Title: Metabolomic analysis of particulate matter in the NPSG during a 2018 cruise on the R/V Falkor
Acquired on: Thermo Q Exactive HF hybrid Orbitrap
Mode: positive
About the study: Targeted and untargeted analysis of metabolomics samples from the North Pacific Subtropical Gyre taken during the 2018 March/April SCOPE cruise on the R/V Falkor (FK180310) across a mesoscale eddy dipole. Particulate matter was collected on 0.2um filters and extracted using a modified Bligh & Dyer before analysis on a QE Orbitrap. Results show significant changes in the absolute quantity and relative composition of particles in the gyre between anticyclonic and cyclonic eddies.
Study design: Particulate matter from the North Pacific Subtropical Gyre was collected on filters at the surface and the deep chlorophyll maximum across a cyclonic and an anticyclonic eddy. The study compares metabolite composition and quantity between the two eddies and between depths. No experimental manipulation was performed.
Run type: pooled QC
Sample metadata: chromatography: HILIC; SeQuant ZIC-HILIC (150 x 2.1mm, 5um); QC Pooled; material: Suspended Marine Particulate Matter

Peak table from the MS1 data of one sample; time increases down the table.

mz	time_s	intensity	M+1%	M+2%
251.164	922	3.3e4	-	-
390.212	922	3.2e4	-	-
154.123	922	4.4e4	-	-
209.154	922	4.1e4	-	-
199.181	922	3.7e4	-	-
414.981	922	3.3e4	-	-
95.050	924	7.6e4	-	-
123.007	925	2.2e5	-	-
221.008	925	1.6e5	-	-
103.087	925	9.6e4	-	-
131.118	925	9.2e4	-	-
80.980	925	8.5e4	-	-
186.944	925	8.1e4	-	-
131.082	925	7.5e4	-	-
112.087	925	6.8e4	-	-
87.056	925	6.1e4	-	-
140.082	925	5.9e4	-	-
95.546	925	5.0e4	-	-
130.098	925	4.9e4	-	-
241.004	925	4.4e4	-	-
220.118	925	4.3e4	-	-
126.103	925	4.3e4	-	-
119.036	925	4.3e4	-	-
165.114	925	4.1e4	-	-
184.105	925	4.1e4	-	-
224.128	925	4.0e4	-	-
214.144	925	3.6e4	-	-
153.102	925	3.6e4	-	-
253.180	925	3.5e4	-	-
199.133	926	5.2e4	-	-
127.112	926	4.7e4	-	-
350.181	926	3.9e4	-	-
346.223	927	6.5e4	-	-
142.048	927	3.7e4	-	-
177.091	928	4.1e4	-	-
232.119	928	4.0e4	-	-
232.191	928	3.8e4	-	-
418.244	928	3.5e4	-	-
374.218	928	3.3e4	-	-
99.041	930	2.9e4	-	-
